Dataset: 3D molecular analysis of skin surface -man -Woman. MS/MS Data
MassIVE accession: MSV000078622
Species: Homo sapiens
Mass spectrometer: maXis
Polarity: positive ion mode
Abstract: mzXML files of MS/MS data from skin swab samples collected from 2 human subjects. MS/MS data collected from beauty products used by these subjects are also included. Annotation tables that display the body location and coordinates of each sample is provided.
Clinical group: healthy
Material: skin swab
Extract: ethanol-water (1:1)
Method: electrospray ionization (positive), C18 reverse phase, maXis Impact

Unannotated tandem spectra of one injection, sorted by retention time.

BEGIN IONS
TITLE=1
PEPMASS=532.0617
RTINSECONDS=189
222.1209 47
245.0696 47
347.1408 56
391.7278 47
447.4968 51
483.0224 47
494.4840 48
494.6921 83
495.0840 100
495.6708 52
500.5524 51
518.9070 51
523.3003 51
525.2598 47
527.2870 56
527.6846 54
529.2310 47
529.7531 47
530.0658 64
530.2565 57
530.2750 49
530.5413 53
END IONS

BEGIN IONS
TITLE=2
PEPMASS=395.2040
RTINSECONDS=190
85.9917 12
135.1195 12
150.0218 11
150.0461 11
153.0622 12
161.0556 11
162.0731 12
170.9943 11
203.0264 12
229.0618 10
229.1160 11
238.0615 10
259.9458 10
264.0790 10
278.0963 10
292.1663 13
295.1095 15
351.6607 11
361.2044 13
393.1897 29
393.6957 11
395.2008 100
END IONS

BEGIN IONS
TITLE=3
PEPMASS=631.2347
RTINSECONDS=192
97.0257 47
110.0743 49
126.9978 53
191.0787 53
192.0814 48
203.0803 49
226.1164 47
265.0502 63
352.1872 47
359.0403 50
388.1396 50
437.1415 48
457.2921 54
489.7467 54
526.8712 48
566.3317 48
608.4487 79
611.6587 54
623.9614 52
628.1343 46
629.5367 49
631.2400 100
END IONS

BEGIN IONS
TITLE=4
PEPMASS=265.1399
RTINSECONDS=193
97.0630 11
107.0839 9
173.0122 12
174.9865 13
191.1044 12
203.2507 11
205.0565 10
207.1399 12
209.1128 8
209.1316 15
210.1377 17
223.0951 8
229.1568 12
230.1598 10
231.9598 12
247.1004 5
249.1507 20
262.0232 7
262.2359 10
263.1100 10
263.1326 28
265.1422 100
END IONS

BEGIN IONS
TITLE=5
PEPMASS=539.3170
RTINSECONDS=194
163.0777 66
167.0737 73
181.0486 74
194.0838 73
217.1072 66
261.1155 66
268.1246 69
286.1393 74
308.1960 67
309.1366 66
343.6901 76
364.6665 69
398.2149 76
424.4483 83
514.6818 67
520.2640 73
523.2963 70
530.4503 71
531.8079 83
535.6517 67
535.9235 100
536.2449 76
END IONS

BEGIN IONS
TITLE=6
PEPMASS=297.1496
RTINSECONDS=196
103.0529 60
128.0971 71
133.0619 100
137.0538 56
147.0459 71
158.0968 70
176.0254 56
191.1038 56
192.1093 59
194.1256 54
205.1364 55
219.0854 65
223.1101 56
236.0976 71
238.1080 60
239.2641 73
250.0690 62
257.0728 64
257.2475 94
258.0374 61
258.2484 62
279.1333 90
END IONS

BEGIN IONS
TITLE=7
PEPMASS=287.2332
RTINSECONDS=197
100.9944 15
119.0953 14
122.1093 10
123.9593 13
177.2236 10
184.1172 8
184.1697 100
185.1746 24
191.0900 13
196.0743 12
201.0127 10
233.1497 8
238.1971 10
239.0179 10
241.1952 12
242.0955 12
249.1917 8
254.1169 11
255.0728 9
257.2484 9
265.1447 14
285.1087 12
END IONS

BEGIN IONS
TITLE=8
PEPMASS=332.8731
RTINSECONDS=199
105.0281 34
107.0489 47
123.1152 35
137.0677 32
143.0941 38
145.0518 35
159.0465 33
160.1302 30
167.0744 35
190.1199 41
198.2203 30
199.0983 32
202.1116 36
206.9990 35
216.1263 42
245.1675 39
261.8367 100
262.1681 36
301.1613 37
314.1289 35
329.0465 37
331.1209 51
END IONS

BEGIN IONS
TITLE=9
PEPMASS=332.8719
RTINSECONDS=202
98.9783 19
123.1179 36
143.0971 28
159.0968 24
167.0693 19
176.0491 22
190.1243 27
214.0594 24
216.1015 35
216.1263 22
223.9223 23
224.0534 22
227.1323 24
233.1278 30
250.1570 20
261.8313 40
265.0668 20
289.1131 27
291.1640 20
315.0645 21
331.2027 35
332.8672 100
END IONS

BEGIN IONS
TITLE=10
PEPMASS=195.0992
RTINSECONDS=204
118.0723 34
121.9707 28
128.9545 41
135.1197 28
148.9877 29
152.0791 44
164.0118 4
172.0528 52
186.1182 34
192.9791 40
195.0969 100
END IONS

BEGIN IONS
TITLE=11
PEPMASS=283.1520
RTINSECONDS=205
106.0423 24
135.0781 44
143.1025 21
153.0969 20
154.0785 21
167.1465 22
189.0895 23
203.1515 22
215.1148 19
223.0238 19
225.1122 19
225.2167 23
230.1568 24
237.1077 19
243.0842 17
243.2238 21
245.2268 15
250.1097 17
258.1715 24
263.1003 23
281.1664 24
283.1526 100
END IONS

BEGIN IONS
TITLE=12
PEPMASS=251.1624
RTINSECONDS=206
86.0029 22
104.9996 18
111.0790 22
115.0576 30
117.9988 15
135.0781 7
139.0417 9
142.9050 17
160.9902 11
167.0385 31
175.1129 23
191.0212 39
216.2255 27
232.0721 24
233.0676 21
249.0816 6
249.1413 16
251.1620 100
END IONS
